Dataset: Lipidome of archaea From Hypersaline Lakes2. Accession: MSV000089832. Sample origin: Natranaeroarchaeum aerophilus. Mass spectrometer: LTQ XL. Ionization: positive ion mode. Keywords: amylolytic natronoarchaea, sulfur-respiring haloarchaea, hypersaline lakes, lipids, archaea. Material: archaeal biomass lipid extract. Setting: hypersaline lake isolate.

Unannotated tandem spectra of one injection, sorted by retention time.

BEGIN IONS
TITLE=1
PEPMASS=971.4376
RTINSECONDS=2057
953.170 100
954.355 44
939.281 40
248.892 23
940.293 19
951.236 18
937.233 7
938.387 6
230.877 4
803.292 3
END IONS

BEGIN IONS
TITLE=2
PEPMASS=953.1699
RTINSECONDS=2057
248.818 100
585.070 55
528.936 38
599.031 22
603.025 22
230.968 18
586.170 13
407.298 12
337.224 11
655.145 11
600.152 8
435.112 8
604.130 8
672.899 8
216.951 6
449.144 6
530.187 5
571.149 5
357.057 4
304.867 4
373.038 4
427.391 4
723.200 3
249.883 3
572.213 3
656.139 3
587.268 2
END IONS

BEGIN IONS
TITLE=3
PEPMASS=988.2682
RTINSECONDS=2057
270.966 100
957.396 92
821.431 90
741.561 75
971.454 67
970.276 64
958.373 54
877.467 48
969.261 43
819.353 41
822.429 38
972.477 26
457.262 21
878.512 20
955.192 20
742.629 18
956.492 17
740.414 15
985.408 15
820.427 15
803.500 14
523.090 13
739.342 12
288.981 12
643.084 8
875.354 8
876.348 7
524.299 6
801.719 6
896.434 6
458.222 5
767.790 5
804.514 5
781.135 5
907.631 5
692.576 5
END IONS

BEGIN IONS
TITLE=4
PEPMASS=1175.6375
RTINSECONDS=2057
340.897 100
1105.213 92
1106.177 61
1157.089 46
612.221 24
1158.460 22
1107.139 20
1173.430 18
613.135 18
1130.249 17
1037.188 16
1155.647 13
1117.063 13
342.100 11
304.936 11
904.126 8
323.106 8
1051.631 8
1140.473 8
1109.309 8
993.532 8
434.825 8
290.797 7
1159.551 7
248.945 7
1059.390 6
562.390 6
885.306 6
902.578 6
308.816 5
1086.073 5
1108.322 5
629.255 5
1143.232 5
867.402 4
929.639 4
END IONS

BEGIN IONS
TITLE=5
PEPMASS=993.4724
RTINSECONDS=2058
991.370 100
270.832 39
961.420 28
825.421 24
962.399 20
975.405 19
826.444 18
881.406 13
745.498 13
746.546 12
882.474 11
976.369 9
960.798 8
827.532 6
963.409 5
824.781 5
527.183 4
883.567 4
977.448 4
288.908 4
643.128 4
959.375 3
973.322 3
457.201 3
823.435 3
747.532 3
END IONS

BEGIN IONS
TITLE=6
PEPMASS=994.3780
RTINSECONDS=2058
994.384 100
992.339 76
991.310 28
825.477 24
961.381 21
270.933 20
962.414 13
975.354 11
826.473 9
745.409 9
881.535 9
882.547 6
976.593 6
746.522 5
288.903 3
824.528 2
END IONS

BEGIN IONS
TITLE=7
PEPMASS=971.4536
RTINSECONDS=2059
953.329 100
954.244 45
939.352 44
248.945 29
951.154 22
940.256 18
952.381 16
937.253 10
938.504 9
230.972 4
803.424 3
END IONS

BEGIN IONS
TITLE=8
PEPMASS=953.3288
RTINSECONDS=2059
248.908 100
585.067 50
529.104 32
603.101 29
599.076 28
604.239 16
655.197 14
407.427 12
230.986 11
337.332 11
586.133 10
530.127 8
405.286 8
600.117 7
216.986 7
673.016 7
449.165 5
389.299 5
571.065 5
408.242 4
656.270 4
427.205 4
357.044 4
253.187 3
249.981 3
519.299 3
723.280 3
338.201 3
491.132 3
920.976 2
305.002 2
654.283 2
450.202 2
406.298 2
605.212 2
END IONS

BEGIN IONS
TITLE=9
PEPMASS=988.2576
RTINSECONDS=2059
988.252 100
270.931 68
957.342 53
821.357 52
741.465 34
970.279 32
971.308 29
955.360 23
822.506 23
877.448 23
969.310 22
958.363 20
742.518 16
956.308 13
820.360 13
457.251 13
740.438 12
739.409 12
878.399 12
819.428 12
523.179 11
972.511 11
288.796 10
985.287 9
803.329 9
875.462 6
876.365 6
643.188 5
804.426 5
895.612 4
521.289 4
691.140 4
625.181 4
524.213 3
894.804 3
801.515 3
END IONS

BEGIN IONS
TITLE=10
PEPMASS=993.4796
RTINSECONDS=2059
991.326 100
270.895 36
961.441 32
825.343 26
826.424 16
962.388 16
975.381 15
745.514 13
746.424 10
976.303 10
881.498 10
882.442 7
963.411 6
959.298 5
960.502 5
288.962 5
527.307 4
827.518 4
883.443 3
643.042 3
747.643 3
977.389 3
823.442 3
744.727 2
457.248 2
END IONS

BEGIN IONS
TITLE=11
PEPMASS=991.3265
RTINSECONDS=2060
270.905 100
825.421 94
961.379 79
881.431 50
975.461 50
745.565 44
959.342 32
823.334 31
960.471 23
743.468 23
744.783 19
288.916 18
880.733 18
973.391 17
824.434 16
879.422 16
974.486 13
527.307 13
525.241 10
457.261 8
625.140 6
899.497 5
526.684 5
807.420 4
898.595 3
839.619 3
694.398 3
695.337 2
643.283 2
END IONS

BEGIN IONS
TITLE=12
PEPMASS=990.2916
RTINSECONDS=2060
987.346 100
988.244 53
270.861 46
823.404 37
959.369 33
743.527 24
973.378 20
879.390 18
960.368 15
824.369 14
971.318 13
958.597 12
957.403 10
643.162 10
821.300 9
972.530 9
822.620 9
744.504 8
288.951 7
974.343 7
741.442 7
525.220 7
880.442 6
713.257 6
457.081 5
742.722 5
955.333 3
805.494 3
878.511 3
877.378 3
956.270 2
625.155 2
END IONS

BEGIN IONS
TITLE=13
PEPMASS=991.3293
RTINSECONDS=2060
989.321 100
988.510 21
270.869 11
959.414 11
823.491 9
743.499 6
821.290 5
973.413 5
957.323 4
971.349 3
741.385 2
879.492 2
END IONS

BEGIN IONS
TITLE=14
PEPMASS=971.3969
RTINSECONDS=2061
953.322 100
939.351 42
954.209 38
248.936 26
951.137 24
952.389 19
940.322 18
937.162 11
938.410 7
230.902 4
803.337 3
END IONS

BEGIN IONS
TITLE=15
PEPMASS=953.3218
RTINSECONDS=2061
248.937 100
585.133 45
603.086 34
529.029 30
599.046 22
337.190 19
230.809 18
655.107 12
586.150 12
603.999 8
407.309 8
673.102 8
405.368 7
530.156 7
449.254 7
571.167 6
435.183 5
338.376 5
216.854 4
319.186 4
600.093 4
656.217 4
249.969 3
408.316 3
427.027 3
671.150 3
406.408 3
357.125 3
519.271 3
723.398 3
355.013 2
END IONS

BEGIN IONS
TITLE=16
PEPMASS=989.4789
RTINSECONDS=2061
987.371 100
270.890 31
959.450 28
823.425 28
973.477 15
743.520 15
971.299 15
879.547 12
958.465 9
957.380 9
821.399 8
822.399 6
742.743 6
525.151 6
956.667 5
955.348 5
741.418 5
970.534 5
457.249 5
972.319 4
288.903 4
878.516 3
819.508 3
969.344 3
820.539 3
877.407 2
523.248 2
625.254 2
END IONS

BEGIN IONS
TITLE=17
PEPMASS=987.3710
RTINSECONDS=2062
987.357 100
270.823 16
819.426 14
741.503 11
821.330 11
955.426 11
820.488 9
957.436 9
877.461 7
971.339 7
739.515 6
969.349 6
956.489 6
875.472 5
740.442 4
970.291 4
457.183 4
876.448 3
523.197 3
521.286 2
288.926 2
803.480 2
895.397 1
643.177 1
801.354 1
625.185 1
522.143 1
238.798 1
272.072 1
802.365 1
END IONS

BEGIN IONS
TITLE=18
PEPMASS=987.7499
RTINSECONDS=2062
270.995 100
821.513 74
957.518 71
741.508 54
955.255 50
969.287 48
819.305 38
971.472 34
739.412 34
956.267 32
877.539 32
820.338 24
970.398 22
457.172 16
523.244 14
740.453 13
875.331 13
288.858 11
876.450 10
803.519 9
521.124 8
802.402 7
985.354 6
895.576 6
625.259 6
801.419 5
643.105 5
968.663 5
458.274 5
894.410 4
522.530 4
950.787 3
691.242 3
711.226 3
709.226 2
958.449 2
END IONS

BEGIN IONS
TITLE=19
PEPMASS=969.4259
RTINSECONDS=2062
951.184 100
949.328 57
937.253 48
952.242 44
950.427 44
248.931 39
935.318 24
938.303 21
936.401 16
603.078 8
948.221 8
230.963 6
934.253 4
585.148 3
216.952 2
453.168 2
END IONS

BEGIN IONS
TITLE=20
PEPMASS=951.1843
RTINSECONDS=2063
248.884 100
585.076 80
603.068 56
529.036 19
230.868 19
586.125 19
403.193 18
405.276 14
603.950 10
571.058 10
449.106 9
435.180 7
337.287 7
216.933 6
653.236 6
530.056 5
305.040 5
249.943 4
347.317 4
671.146 4
387.303 4
597.098 3
404.294 3
406.429 3
701.346 3
604.998 2
654.136 2
345.262 2
595.112 2
673.241 2
END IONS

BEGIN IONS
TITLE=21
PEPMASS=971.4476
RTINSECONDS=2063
953.243 100
939.318 47
954.224 46
951.205 34
248.978 32
952.454 30
940.287 21
937.220 15
938.466 12
230.881 5
803.300 3
END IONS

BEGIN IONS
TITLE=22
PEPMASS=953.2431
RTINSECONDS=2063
248.914 100
585.031 61
603.007 43
529.035 32
599.164 23
230.844 21
586.191 18
337.187 15
407.283 14
655.192 10
405.271 9
216.837 8
600.249 8
604.189 7
673.077 7
435.106 7
449.153 6
571.086 6
357.135 6
671.076 6
598.388 5
304.863 5
491.276 4
319.280 4
723.193 4
529.983 4
249.947 4
354.843 3
656.185 3
519.029 3
605.200 2
338.411 2
450.312 2
281.125 2
388.999 2
END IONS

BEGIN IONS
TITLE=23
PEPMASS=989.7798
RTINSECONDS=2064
987.363 100
270.880 22
959.372 16
823.484 16
743.463 11
973.458 10
879.532 8
971.366 8
957.315 7
821.388 6
822.588 6
741.461 5
958.300 4
955.397 4
970.751 4
972.344 4
525.202 3
457.144 3
956.389 3
742.480 3
288.919 3
643.165 3
878.612 3
969.359 2
820.272 2
819.466 2
713.230 2
740.375 2
END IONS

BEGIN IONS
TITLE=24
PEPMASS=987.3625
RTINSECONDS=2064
270.901 100
819.375 95
955.357 92
821.424 75
957.405 75
739.410 60
741.576 54
956.257 52
820.304 47
969.323 39
877.468 36
971.389 36
970.296 34
740.401 30
876.396 28
875.407 27
457.180 23
288.893 19
521.152 16
801.449 13
523.307 11
803.366 7
893.447 7
625.207 6
522.253 6
256.798 5
458.329 4
895.514 4
END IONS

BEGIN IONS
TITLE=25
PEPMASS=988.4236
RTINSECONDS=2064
270.839 100
957.347 66
821.391 63
955.332 51
741.488 44
819.389 40
956.430 39
971.414 38
822.391 36
970.348 35
969.284 34
877.408 32
820.492 29
958.429 28
739.498 25
878.514 24
742.511 18
457.169 16
740.431 16
972.313 16
288.893 15
523.221 13
875.484 13
876.424 10
803.421 10
625.108 6
522.337 5
801.336 5
271.899 5
802.477 5
524.264 5
521.191 5
643.071 4
985.417 4
896.462 4
804.435 4
END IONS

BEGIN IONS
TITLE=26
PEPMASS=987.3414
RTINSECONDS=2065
270.920 100
819.301 92
955.185 81
820.461 60
739.452 52
956.313 52
969.248 48
957.461 47
741.470 42
821.559 39
740.475 33
877.495 31
875.345 31
970.403 28
457.169 27
971.497 24
876.413 21
521.164 21
288.887 17
523.255 12
802.813 9
801.449 9
985.472 7
625.234 6
893.337 6
522.214 5
458.250 5
835.003 5
895.424 5
END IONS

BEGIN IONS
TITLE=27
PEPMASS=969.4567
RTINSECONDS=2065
951.255 100
949.281 78
950.486 60
952.209 54
937.285 48
248.906 45
935.268 36
936.498 24
938.351 22
603.141 8
230.980 8
585.193 4
604.185 2
801.269 2
END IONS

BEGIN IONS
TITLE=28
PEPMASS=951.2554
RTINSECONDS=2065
248.911 100
585.133 88
603.064 61
586.080 22
403.192 22
230.859 20
604.148 18
529.121 17
405.347 14
449.105 8
435.177 8
653.242 7
571.073 7
337.133 7
216.894 6
530.022 6
587.165 5
304.992 5
404.295 5
249.955 5
673.131 5
347.181 4
605.090 4
402.204 4
602.440 4
401.336 4
528.516 4
651.018 3
595.022 3
387.346 3
867.158 3
668.980 3
450.128 3
868.011 3
319.140 3
596.561 2
END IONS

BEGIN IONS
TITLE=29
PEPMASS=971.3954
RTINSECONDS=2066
953.237 100
954.329 45
939.285 42
951.298 41
952.457 35
248.838 32
937.358 19
940.322 19
938.552 17
950.364 6
230.876 5
803.371 3
603.107 2
END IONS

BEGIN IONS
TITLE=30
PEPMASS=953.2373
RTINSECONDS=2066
248.822 100
585.012 62
603.024 41
529.077 34
598.991 20
337.133 18
230.922 17
586.114 13
407.184 13
655.201 10
604.055 9
435.122 9
449.179 9
405.331 9
530.059 8
673.152 8
216.846 6
656.283 5
249.954 5
338.314 5
406.411 4
600.106 4
319.231 4
587.237 4
387.250 4
723.270 4
357.142 4
388.341 3
653.345 3
491.179 3
641.125 3
389.353 3
671.274 3
703.620 2
921.316 2
605.048 2
END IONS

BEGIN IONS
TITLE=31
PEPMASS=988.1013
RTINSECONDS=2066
270.887 100
957.398 63
969.277 60
821.427 58
955.306 54
819.371 45
971.381 42
741.532 40
739.438 37
956.282 36
970.306 35
877.398 33
820.413 33
875.414 24
740.536 22
822.376 17
876.437 17
457.248 16
958.465 15
523.318 12
288.929 11
521.091 9
878.522 9
972.535 9
803.426 9
742.444 8
801.257 8
802.247 7
643.112 6
625.177 4
END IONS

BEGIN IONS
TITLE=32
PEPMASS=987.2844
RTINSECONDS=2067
270.893 100
819.311 97
955.356 96
739.356 77
969.391 63
956.288 55
875.417 52
821.469 46
820.322 39
740.477 33
957.391 29
971.435 24
521.155 23
877.529 23
876.480 23
457.189 23
288.858 20
741.519 20
970.368 13
801.271 10
625.256 9
793.238 8
985.326 6
522.113 6
802.355 5
643.216 5
893.119 5
END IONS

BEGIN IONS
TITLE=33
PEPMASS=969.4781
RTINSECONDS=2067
951.204 100
949.226 89
950.383 61
249.015 50
952.177 47
937.271 45
935.265 40
936.442 30
938.367 25
603.123 8
230.877 8
585.179 4
604.172 3
216.862 2
453.123 2
END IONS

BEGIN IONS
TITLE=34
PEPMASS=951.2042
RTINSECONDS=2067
248.814 100
585.071 71
602.977 65
528.944 22
586.172 20
403.213 17
230.937 16
604.024 16
405.231 10
337.192 9
216.898 8
435.030 8
404.178 7
672.982 7
605.081 6
651.143 5
449.206 5
571.018 5
701.446 5
305.043 5
338.123 4
530.129 4
587.213 4
387.236 4
597.166 4
402.372 4
249.936 4
653.165 4
595.146 3
345.179 2
671.118 2
307.167 2
572.021 2
250.996 2
END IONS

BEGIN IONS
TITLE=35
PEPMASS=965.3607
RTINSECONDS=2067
947.239 100
933.187 47
948.256 41
249.024 22
934.322 18
603.082 10
621.012 6
230.925 4
585.082 3
589.088 3
797.245 3
401.239 2
END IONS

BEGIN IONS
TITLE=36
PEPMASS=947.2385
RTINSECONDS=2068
401.286 100
585.079 99
603.056 97
248.819 85
230.877 26
529.024 23
586.153 23
402.343 20
699.425 18
435.108 14
604.100 14
343.253 12
449.242 11
345.248 11
571.015 10
216.919 10
593.140 9
304.945 8
337.178 8
649.105 8
341.281 7
667.137 6
700.453 6
797.259 5
530.052 5
261.165 4
383.100 4
289.134 4
247.267 4
891.688 3
215.052 3
741.356 3
436.229 3
572.274 3
742.127 3
219.224 3
END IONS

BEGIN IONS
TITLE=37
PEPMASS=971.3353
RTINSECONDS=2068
953.281 100
951.229 52
939.304 47
952.502 45
954.286 42
248.913 41
937.257 24
950.345 18
938.500 18
940.321 16
936.172 6
230.974 5
603.047 3
803.398 3
END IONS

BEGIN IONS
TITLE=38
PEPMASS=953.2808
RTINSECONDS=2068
248.916 100
585.138 63
603.081 32
529.008 29
230.937 16
599.195 15
337.288 14
405.127 13
604.147 13
407.320 12
655.160 8
586.145 8
571.156 7
216.887 7
449.122 6
406.287 5
530.066 4
357.002 4
653.262 4
435.212 4
600.196 4
387.206 4
319.111 4
673.253 3
519.264 3
339.141 3
723.329 3
338.288 3
598.436 3
604.959 3
249.968 3
491.305 2
597.058 2
654.239 2
427.190 2
END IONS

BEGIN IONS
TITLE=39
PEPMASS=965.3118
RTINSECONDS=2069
947.275 100
933.319 46
948.301 33
248.878 22
934.236 15
603.093 9
621.074 5
585.114 4
230.847 3
797.286 3
589.162 3
END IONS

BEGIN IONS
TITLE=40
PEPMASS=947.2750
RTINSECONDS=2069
401.194 100
585.160 96
248.907 82
603.007 79
529.138 23
699.482 20
402.273 18
345.141 17
343.208 14
649.081 14
586.154 14
230.868 13
435.117 13
604.027 11
337.274 10
571.185 10
449.201 10
700.563 8
216.898 7
592.984 6
741.075 5
247.217 5
304.936 5
403.460 4
821.051 4
233.148 4
835.184 4
219.116 3
275.145 3
891.246 3
795.381 3
319.269 3
289.244 3
260.980 3
436.026 3
215.211 3
END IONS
